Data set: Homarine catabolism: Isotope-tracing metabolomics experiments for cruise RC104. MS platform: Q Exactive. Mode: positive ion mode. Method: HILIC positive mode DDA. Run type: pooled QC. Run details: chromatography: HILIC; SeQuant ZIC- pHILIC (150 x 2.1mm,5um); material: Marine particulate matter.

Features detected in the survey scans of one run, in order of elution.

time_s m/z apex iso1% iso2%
350 176.0350 2.3e4 - -
350 60.0580 1.3e4 - -
351 258.2788 1.2e4 - -
351 278.2022 8.5e3 - -
352 171.0796 1.3e4 - -
352 313.1429 1.1e4 - -
352 227.1539 9.6e3 - -
352 344.2984 8.8e3 - -
352 399.3575 8.7e3 - -
353 84.0579 4.9e4 - -
353 288.2893 1.5e4 - -
353 95.0495 1.1e4 - -
353 138.2057 9.6e3 - -
353 242.1576 9.1e3 - -
353 99.0820 8.0e3 - -
355 134.1174 3.1e4 - -
355 313.1752 1.6e4 - -
355 181.1625 8.4e3 - -
356 212.1431 5.1e4 - -
356 285.1997 3.6e4 - -
356 195.1226 2.0e4 - -
356 122.0064 1.4e4 - -
356 189.1045 1.4e4 - -
356 259.1687 1.1e4 - -
357 138.4750 4.3e4 - -
357 146.5327 3.5e4 - -
357 179.1622 2.3e4 - -
359 225.9365 2.0e4 - -
359 111.0394 1.9e4 - -
359 216.0959 1.4e4 - -
359 168.1228 1.4e4 - -
359 275.1750 1.3e4 - -
360 138.0835 2.9e4 - -
360 246.1445 2.3e4 - -
360 273.2532 2.0e4 - -
360 146.0520 1.4e4 - -
360 236.0727 1.1e4 - -
361 428.2748 2.5e4 - -
361 244.2631 2.2e4 - -
361 110.0602 2.0e4 - -
361 172.1694 1.5e4 - -
361 316.1879 1.1e4 - -
361 304.2478 1.0e4 - -
362 146.5330 5.0e4 - -
362 384.4023 2.0e4 - -
362 124.0708 1.9e4 - -
362 112.0507 1.6e4 - -
362 138.0795 1.5e4 - -
364 138.0247 4.9e4 - -
364 226.1587 3.6e4 - -
364 219.0795 2.1e4 - -
364 78.0343 1.6e4 - -
364 124.0770 1.4e4 - -
364 73.0766 1.0e4 - -
365 140.9591 4.3e4 - -
365 100.0748 3.3e4 - -
365 141.0626 2.6e4 - -
365 82.0531 2.3e4 - -
365 189.0981 2.0e4 - -
365 536.1645 1.6e4 - -
366 141.0734 5.3e4 - -
366 146.1170 5.2e4 - -
366 160.0367 5.2e4 - -
366 168.0572 5.1e4 - -
366 60.0644 4.6e4 - -
366 100.0856 4.6e4 - -
366 146.1074 3.9e4 - -
366 147.0794 3.5e4 - -
366 212.1491 1.5e4 - -
366 79.0422 1.2e4 - -
367 103.0545 3.8e4 - -
367 93.0577 3.5e4 - -
367 84.0481 2.7e4 - -
367 199.1803 2.6e4 - -
367 60.0451 2.4e4 - -
367 91.0421 2.1e4 - -
367 224.1642 1.9e4 - -
367 137.0472 1.7e4 - -
369 105.0450 3.0e4 - -
369 193.1333 1.9e4 - -
369 140.0105 1.8e4 - -
369 213.0939 1.7e4 - -
369 60.0581 1.5e4 - -
369 306.1806 1.5e4 - -
370 84.0578 5.0e4 - -
370 203.1313 4.7e4 - -
370 283.1226 2.5e4 - -
370 126.0662 2.5e4 - -
370 142.0800 2.4e4 - -
370 202.1216 2.3e4 - -
370 99.0759 2.2e4 - -
370 99.0822 1.3e4 - -
371 147.0760 4.7e4 - -
371 343.2950 4.1e4 - -
371 146.0430 3.9e4 - -
371 340.2670 3.9e4 - -
371 102.0585 3.8e4 - -
371 124.0411 3.6e4 - -
371 273.2532 2.5e4 - -
371 133.0634 2.1e4 - -
371 95.0554 2.1e4 - -
371 66.0345 1.8e4 - -
371 288.2892 1.6e4 - -
371 138.0313 1.2e4 - -
371 83.0474 8.9e3 - -
373 137.9693 3.2e4 - -
373 330.0592 2.4e4 - -
373 91.0951 2.3e4 - -
373 189.0731 2.3e4 - -
373 138.0339 2.2e4 - -
373 202.1280 1.6e4 - -
373 63.0641 9.9e3 - -
374 182.1021 4.6e4 - -
374 210.1334 2.3e4 - -
374 290.2684 2.1e4 - -
374 165.0756 2.0e4 - -
374 123.6344 1.2e4 - -
374 316.2842 1.0e4 - -
375 146.5332 5.0e4 - -
375 142.1227 1.5e4 - -
375 94.0529 1.5e4 - -
375 210.0499 1.4e4 - -
375 371.3262 1.2e4 - -
377 109.1014 1.3e4 - -
378 138.0846 2.9e4 - -
378 195.0876 2.6e4 - -
378 138.0258 2.5e4 - -
378 315.3001 2.2e4 - -
378 240.1451 2.1e4 - -
378 355.3676 1.6e4 - -
378 89.0602 8.4e3 - -
379 138.0248 2.7e4 - -
379 167.0831 1.5e4 - -
379 114.0664 1.3e4 - -
380 128.1309 3.8e4 - -
380 261.1206 2.8e4 - -
380 256.2631 1.7e4 - -
380 93.0218 1.3e4 - -
380 127.1246 8.5e3 - -
382 165.0620 3.7e4 - -
382 253.0927 2.0e4 - -
382 173.1301 1.5e4 - -
382 289.0401 1.4e4 - -
382 358.2330 1.2e4 - -
382 158.0958 9.9e3 - -
382 175.1075 9.5e3 - -
384 102.0665 4.1e4 - -
384 398.3734 2.0e4 29 -
384 108.0577 1.4e4 - -
384 181.0394 1.3e4 - -
384 215.0879 1.0e4 - -
384 156.1018 9.2e3 - -
386 138.4755 1.7e4 - -
386 234.1850 1.7e4 - -
386 230.0591 1.1e4 - -
386 237.1958 8.6e3 - -
386 128.1069 8.6e3 - -
387 180.1017 9.2e3 - -
387 408.2221 9.2e3 - -
387 330.2633 8.3e3 - -
389 240.1419 3.0e4 - -
389 137.1072 1.5e4 - -
389 103.0505 1.2e4 - -
389 176.1432 1.1e4 - -
389 316.1879 1.1e4 - -
389 96.0641 9.6e3 - -
390 124.0410 3.1e4 - -
390 188.9575 1.2e4 - -
390 199.1075 1.2e4 - -
390 165.1385 1.1e4 - -
390 245.1493 9.1e3 - -
390 306.1807 8.9e3 - -
390 209.1648 8.8e3 - -
390 124.0758 8.7e3 - -
391 151.0963 1.3e4 - -
393 84.0579 4.3e4 - -
393 126.0774 1.0e4 - -
393 202.2163 9.1e3 - -
394 155.1177 1.0e4 - -
394 247.1649 9.6e3 - -
396 136.9708 1.0e4 - -
396 367.3314 8.9e3 - -
396 216.0957 8.5e3 - -
397 218.1384 1.5e4 - -
399 244.1905 1.0e4 - -
399 138.9686 8.1e3 - -
401 223.0339 1.1e4 - -
401 213.0942 9.6e3 - -
403 142.0862 1.6e4 - -
403 195.1226 1.4e4 - -
404 142.0515 9.0e3 - -
405 197.9806 1.2e4 - -
407 229.1989 9.8e3 - -
408 217.1068 3.3e4 - -
408 121.0397 2.5e4 - -
408 195.1226 2.5e4 - -
408 209.0518 2.3e4 - -
408 150.1123 1.9e4 - -
408 396.3943 9.5e3 - -
408 114.0664 8.2e3 - -
